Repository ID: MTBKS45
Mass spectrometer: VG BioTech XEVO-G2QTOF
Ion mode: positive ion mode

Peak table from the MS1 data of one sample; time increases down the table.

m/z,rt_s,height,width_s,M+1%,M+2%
112.520,358,3.4e2,2,-,-
90.510,358,4.0e2,1,-,-
130.009,358,3.2e2,1,-,-
141.984,358,3.8e2,1,-,-
102.128,358,3.4e2,3,-,-
241.882,358,4.8e2,1,-,-
111.522,358,4.4e2,1,-,-
159.966,358,4.0e2,0,-,-
171.149,359,4.3e2,2,-,-
156.968,359,5.2e2,3,-,-
186.985,359,4.0e2,1,-,-
182.961,359,3.5e2,2,-,-
171.993,360,6.8e2,3,-,-
156.967,360,4.4e2,4,-,-
112.519,360,4.1e2,3,-,-
139.989,360,5.6e2,2,-,-
111.525,361,4.5e2,2,-,-
110.523,361,4.3e2,1,-,-
184.990,361,6.3e2,1,-,-
90.506,361,7.0e2,1,-,-
158.004,361,5.3e2,3,-,-
111.986,361,4.1e2,1,-,-
195.994,362,3.5e2,1,-,-
158.002,362,4.4e2,1,-,-
171.150,362,4.3e2,2,-,-
116.074,362,3.5e2,2,-,-
98.513,363,4.6e2,1,-,-
159.967,363,4.3e2,1,-,-
90.509,363,4.2e2,1,-,-
111.525,364,6.4e2,1,-,-
90.505,364,5.8e2,1,-,-
137.989,364,5.4e2,2,-,-
113.018,364,5.2e2,1,-,-
159.964,364,3.9e2,3,-,-
158.004,365,6.3e2,0,-,-
156.968,365,4.8e2,2,-,-
241.885,365,3.4e2,1,-,-
110.521,365,3.4e2,1,-,-
111.522,366,6.8e2,1,-,-
199.989,366,6.1e2,8,-,-
96.962,366,5.0e2,1,-,-
90.508,366,5.4e2,3,-,-
156.965,366,4.4e2,2,-,-
159.967,366,3.8e2,1,-,-
110.523,367,4.5e2,1,-,-
139.989,367,6.4e2,3,-,-
158.003,367,5.4e2,3,-,-
158.006,367,4.7e2,1,-,-
112.520,368,3.8e2,1,-,-
113.018,368,3.4e2,2,-,-
110.520,368,3.2e2,1,-,-
116.070,369,3.2e2,3,-,-
130.008,370,4.1e2,1,-,-
156.967,370,4.3e2,3,-,-
174.957,370,3.4e2,1,-,-
110.522,370,4.2e2,2,-,-
90.505,370,5.0e2,1,-,-
111.986,370,3.3e2,4,-,-
223.990,371,3.6e2,1,-,-
154.991,371,6.0e2,3,-,-
112.518,371,3.3e2,2,-,-
98.513,371,3.7e2,1,-,-
158.004,371,4.7e2,4,-,-
186.982,371,3.7e2,2,-,-
171.149,372,3.2e2,1,-,-
110.522,372,4.2e2,1,-,-
112.521,372,3.6e2,2,-,-
131.537,372,3.3e2,0,-,-
182.964,372,3.2e2,2,-,-
90.505,373,5.8e2,1,-,-
141.985,373,3.4e2,1,-,-
156.968,373,5.5e2,3,-,-
90.508,374,6.1e2,5,-,-
113.964,374,6.9e2,4,-,-
137.988,374,6.7e2,1,-,-
111.986,374,4.8e2,1,-,-
159.967,374,4.3e2,3,-,-
241.885,374,3.4e2,4,-,-
186.982,376,3.6e2,3,-,-
174.957,376,3.5e2,2,-,-
226.179,376,3.4e2,2,-,-
90.502,376,4.4e2,2,-,-
154.994,377,3.5e2,1,-,-
147.971,377,3.2e2,1,-,-
226.182,377,6.7e2,2,-,-
171.150,377,5.1e2,0,-,-
111.522,377,4.3e2,3,-,-
141.984,377,3.3e2,1,-,-
96.962,378,4.2e2,2,-,-
201.980,378,3.5e2,1,-,-
111.522,378,6.8e2,1,-,-
90.504,378,5.3e2,2,-,-
156.966,378,5.2e2,6,-,-
184.961,379,3.4e2,0,-,-
91.505,379,3.3e2,1,-,-
159.964,379,5.3e2,5,-,-
116.072,379,4.4e2,6,-,-
102.128,379,3.7e2,1,-,-
156.969,380,5.3e2,1,-,-
98.513,380,3.9e2,1,-,-
110.522,380,3.9e2,1,-,-
158.002,380,3.9e2,1,-,-
199.987,381,5.0e2,2,-,-
186.983,381,3.4e2,6,-,-
111.985,381,3.4e2,6,-,-
99.513,382,4.2e2,0,-,-
140.996,382,3.4e2,2,-,-
139.989,382,6.3e2,6,-,-
141.982,383,4.1e2,1,-,-
201.976,383,3.6e2,1,-,-
113.017,383,4.0e2,3,-,-
116.072,383,3.9e2,3,-,-
90.507,383,6.2e2,2,-,-
91.505,383,3.8e2,1,-,-
158.006,384,3.2e2,1,-,-
147.972,384,3.7e2,1,-,-
102.129,385,3.7e2,1,-,-
130.009,385,3.5e2,2,-,-
241.887,385,3.2e2,2,-,-
171.995,385,4.5e2,1,-,-
156.967,385,4.0e2,2,-,-
96.962,385,4.1e2,3,-,-
139.986,385,5.0e2,1,17,46
159.966,385,3.6e2,2,-,-
102.130,385,3.4e2,2,-,-
158.003,386,4.8e2,5,-,-
199.989,386,6.8e2,1,-,-
143.961,386,3.6e2,1,-,-
241.885,387,3.7e2,1,-,-
113.018,387,3.4e2,1,-,-
182.984,387,7.1e2,1,-,-
96.962,388,4.2e2,2,-,-
98.513,388,5.8e2,1,-,-
171.151,388,4.2e2,5,-,-
110.523,388,3.8e2,2,-,-
111.987,389,3.3e2,1,-,-
111.524,389,4.6e2,1,-,-
186.984,389,4.9e2,1,-,-
112.520,389,4.0e2,2,-,-
141.985,389,3.4e2,2,-,-
110.520,389,5.4e2,1,-,-
91.504,390,3.3e2,1,-,-
102.129,390,3.3e2,0,-,-
113.017,390,4.1e2,2,-,-
159.965,390,4.4e2,2,-,-
201.977,390,3.2e2,2,-,-
156.968,391,3.8e2,6,-,-
154.991,391,7.0e2,5,-,-
171.151,391,3.8e2,1,-,-
113.018,391,4.6e2,1,-,-
156.994,392,3.5e2,1,-,-
98.513,392,3.8e2,0,-,-
140.997,392,3.3e2,1,-,-
199.989,392,5.5e2,2,-,-
111.521,392,4.6e2,1,-,-
159.966,393,4.2e2,2,-,-
110.523,393,4.5e2,3,-,-
186.983,393,4.5e2,1,-,-
140.994,394,3.5e2,1,-,-
241.884,394,5.0e2,1,-,-
159.964,394,4.6e2,1,-,-
111.520,394,5.5e2,1,-,-
186.981,394,3.6e2,2,-,-
241.888,395,3.4e2,1,-,-
90.507,395,6.2e2,1,-,-
110.521,395,3.2e2,2,-,-
199.991,396,5.1e2,2,-,-
116.072,396,4.4e2,5,-,-
186.984,396,3.6e2,1,-,-
137.988,396,6.3e2,1,-,-
158.005,396,4.8e2,4,-,-
156.968,396,4.8e2,3,-,-
171.151,397,4.1e2,1,-,-
112.521,397,3.8e2,1,-,-
156.964,397,3.3e2,1,-,-
98.513,397,4.9e2,1,-,-
186.980,398,3.8e2,1,-,-
91.505,398,3.3e2,1,-,-
159.966,399,5.5e2,2,-,-
111.986,399,4.3e2,1,-,-
113.018,399,4.7e2,1,-,-
156.966,399,4.8e2,2,-,-
110.522,399,4.3e2,1,-,-
137.987,399,4.1e2,1,-,-
186.984,400,4.3e2,1,-,-
112.519,400,4.7e2,3,-,-
140.997,400,3.4e2,1,-,-
91.505,400,3.9e2,1,-,-
158.003,400,3.7e2,2,-,-
227.125,400,3.5e2,2,-,-
89.509,400,7.0e2,1,-,-
186.980,400,3.6e2,1,-,-
241.886,400,4.4e2,1,-,-
156.969,400,3.7e2,1,-,-
113.018,401,4.5e2,2,-,-
102.128,401,3.3e2,2,-,-
137.990,401,4.3e2,1,-,-
186.983,401,4.5e2,3,-,-
199.990,402,6.7e2,1,-,-
90.499,402,3.6e2,1,-,-
98.513,402,4.2e2,1,-,-
91.505,403,4.4e2,1,-,-
159.963,403,4.1e2,1,-,-
112.520,403,5.4e2,1,-,-
111.519,403,4.6e2,1,-,-
141.985,403,3.4e2,1,-,-
154.991,403,6.2e2,1,-,-
90.504,403,6.0e2,1,-,-
158.005,403,5.0e2,3,-,-
90.510,403,4.5e2,1,-,-
182.967,403,4.0e2,2,-,-
182.963,404,4.7e2,1,-,-
171.149,404,5.1e2,2,-,-
91.505,404,5.8e2,0,-,-
96.962,404,3.4e2,4,-,-
110.522,404,4.0e2,7,-,-
98.513,405,4.8e2,4,-,-
116.072,405,4.3e2,4,-,-
111.525,405,4.0e2,3,-,-
186.979,407,3.3e2,2,-,-
137.988,407,5.4e2,2,-,-
140.997,407,3.7e2,1,-,-
241.884,407,3.3e2,3,-,-
113.965,408,6.6e2,3,-,-
141.985,408,4.4e2,2,-,-
91.505,408,3.7e2,2,-,-
112.521,408,5.9e2,1,-,-
113.017,408,3.9e2,1,-,-
199.991,409,6.1e2,1,-,-
102.129,409,4.6e2,1,-,-
158.004,409,4.2e2,1,-,-
186.982,409,4.1e2,3,-,-
159.964,409,3.6e2,1,-,-
110.524,409,3.9e2,0,-,-
111.986,409,3.3e2,5,-,-
137.986,409,3.3e2,1,-,-
201.978,410,3.3e2,1,-,-
102.126,410,3.6e2,1,-,-
184.992,410,4.5e2,1,-,-
159.966,411,3.9e2,5,-,-
141.984,411,4.4e2,1,-,-
96.962,411,3.5e2,2,-,-
241.881,411,3.6e2,1,-,-
171.151,411,4.8e2,2,-,-
98.513,412,4.4e2,1,-,-
110.522,412,4.6e2,1,-,-
137.989,412,5.6e2,3,-,-
110.522,413,3.4e2,1,-,-
174.958,413,3.3e2,3,-,-
241.883,413,3.9e2,2,-,-
158.005,413,4.3e2,1,-,-
165.985,413,4.1e2,1,-,-
158.003,413,3.9e2,3,-,-
98.513,414,3.8e2,2,-,-
89.504,414,6.9e2,1,-,-
91.505,414,4.2e2,2,-,-
113.964,414,4.6e2,1,-,-
171.991,414,4.4e2,0,-,-
186.983,414,3.7e2,1,-,-
159.967,415,4.1e2,2,-,-
199.989,415,5.6e2,2,-,-
113.966,415,3.6e2,1,-,-
113.965,416,4.7e2,2,-,-
156.967,416,4.3e2,2,-,-
241.884,416,3.2e2,2,-,-
90.504,416,6.6e2,1,-,-
199.987,417,5.1e2,1,-,-
112.521,417,5.1e2,4,-,-
159.963,417,3.6e2,2,-,-
186.983,417,4.4e2,1,-,-
91.505,418,4.3e2,1,-,-
159.966,418,3.4e2,1,-,-
199.990,418,5.0e2,2,-,-
90.502,419,3.5e2,2,-,-
111.986,419,3.3e2,3,-,-
158.005,419,4.0e2,1,-,-
113.964,419,6.6e2,2,-,-
241.885,419,4.8e2,2,16,-
171.151,419,4.5e2,2,-,-
141.981,419,3.5e2,1,-,-
112.519,419,4.2e2,4,-,-
140.997,420,3.8e2,1,-,-
165.986,420,3.2e2,1,-,-
230.249,421,3.5e2,2,-,-
113.018,421,6.3e2,3,-,-
116.071,421,4.5e2,1,-,-
140.997,422,4.4e2,1,-,-
174.957,422,4.3e2,1,-,-
102.129,422,3.5e2,1,-,-
186.982,422,4.8e2,2,-,-
201.976,422,3.6e2,4,-,-
90.500,423,4.4e2,1,-,-
91.507,423,3.4e2,3,-,-
159.966,423,3.9e2,2,-,-
258.887,423,3.6e2,1,-,-
112.521,423,4.2e2,1,-,-
158.004,423,4.7e2,5,-,-
241.882,423,3.4e2,1,-,-
175.149,424,4.3e2,5,-,-
211.168,424,5.4e2,1,-,-
159.967,424,3.3e2,1,-,-
116.071,424,3.7e2,1,-,-
111.984,424,3.7e2,1,-,-
241.884,425,4.6e2,3,-,-
171.991,425,4.7e2,1,-,-
137.988,425,5.0e2,1,-,-
186.983,425,4.3e2,1,-,-
171.151,425,4.0e2,1,-,-
171.146,425,3.3e2,2,-,-
156.966,425,4.4e2,3,-,-
159.965,426,3.3e2,1,-,-
158.004,426,3.6e2,3,-,-
193.160,426,3.8e2,1,-,-
113.014,426,3.2e2,0,-,-
137.988,427,6.6e2,2,12,-
159.963,427,4.1e2,1,-,-
193.158,427,3.8e2,1,-,-
199.989,427,4.9e2,1,-,-
113.965,427,4.7e2,3,-,-
174.956,427,3.3e2,4,-,-
113.019,427,3.2e2,1,-,-
140.996,428,5.1e2,1,-,-
111.985,428,4.6e2,1,-,-
98.513,428,3.2e2,2,-,-
241.885,428,4.9e2,4,-,-
169.977,428,6.8e2,3,-,-
199.990,428,4.6e2,1,-,-
110.522,428,5.5e2,1,-,-
159.965,428,4.6e2,2,-,-
102.129,428,4.1e2,0,-,-
156.968,428,3.9e2,1,-,-
137.986,429,4.3e2,1,-,-
113.017,429,4.9e2,3,-,-
109.023,429,4.7e2,0,-,-
96.962,429,4.1e2,1,-,-
171.149,429,3.3e2,4,-,-
110.521,429,4.0e2,1,-,-
186.983,429,5.1e2,1,-,-
282.915,430,3.2e2,1,-,-
159.967,430,4.2e2,1,-,-
156.966,430,3.6e2,2,-,-
113.018,430,5.2e2,1,-,-
116.072,430,3.9e2,4,-,-
199.989,430,4.7e2,1,-,-
186.980,431,4.2e2,3,-,-
112.520,431,5.2e2,1,-,-
158.004,431,4.4e2,1,-,-
186.986,431,4.3e2,0,-,-
113.963,431,3.6e2,1,-,-
169.976,432,4.4e2,1,-,-
171.990,432,3.4e2,1,-,-
199.986,432,3.3e2,1,-,-
141.984,432,3.4e2,3,-,-
113.960,433,3.2e2,1,-,-
158.005,433,3.2e2,1,-,-
156.965,433,3.7e2,2,-,-
171.152,433,3.5e2,2,-,-
223.990,433,3.2e2,3,-,-
199.990,433,4.2e2,2,-,-
98.513,433,3.6e2,2,-,-
110.522,434,6.4e2,1,-,-
91.505,434,5.5e2,1,-,-
143.957,434,3.6e2,2,-,-
171.151,434,4.0e2,2,-,-
258.283,434,3.7e2,1,-,-
199.990,435,4.0e2,2,-,-
96.961,435,3.6e2,2,-,-
186.982,435,4.9e2,2,-,-
171.994,435,5.7e2,10,-,-
137.987,436,4.1e2,3,-,-
156.993,436,3.8e2,1,-,-
158.004,436,3.8e2,4,-,-
241.887,436,4.3e2,4,-,-
201.979,437,3.7e2,3,-,-
199.988,438,6.3e2,5,-,-
214.093,438,4.6e2,2,-,-
96.963,438,4.0e2,2,-,-
214.089,438,4.0e2,3,-,-
141.001,438,3.7e2,3,-,-
159.964,439,4.4e2,4,-,-
98.513,439,3.2e2,1,-,-
241.884,439,4.3e2,3,-,-
154.991,439,6.3e2,5,-,-
140.997,439,4.3e2,5,-,-
214.092,440,6.6e2,1,-,-
186.980,440,4.0e2,1,-,-
156.967,440,3.4e2,5,-,-
130.008,440,3.2e2,1,-,-
141.984,441,4.3e2,3,-,-
137.988,442,4.6e2,4,-,-
241.885,442,4.6e2,1,-,-
102.130,442,3.2e2,1,-,-
158.003,442,5.0e2,6,-,-
112.520,442,6.2e2,2,-,-
228.265,443,3.4e2,1,-,-
156.991,443,3.7e2,1,-,-
110.522,444,4.4e2,1,-,-
154.994,444,4.4e2,2,-,-
116.071,444,3.8e2,3,-,-
110.521,445,4.5e2,1,-,-
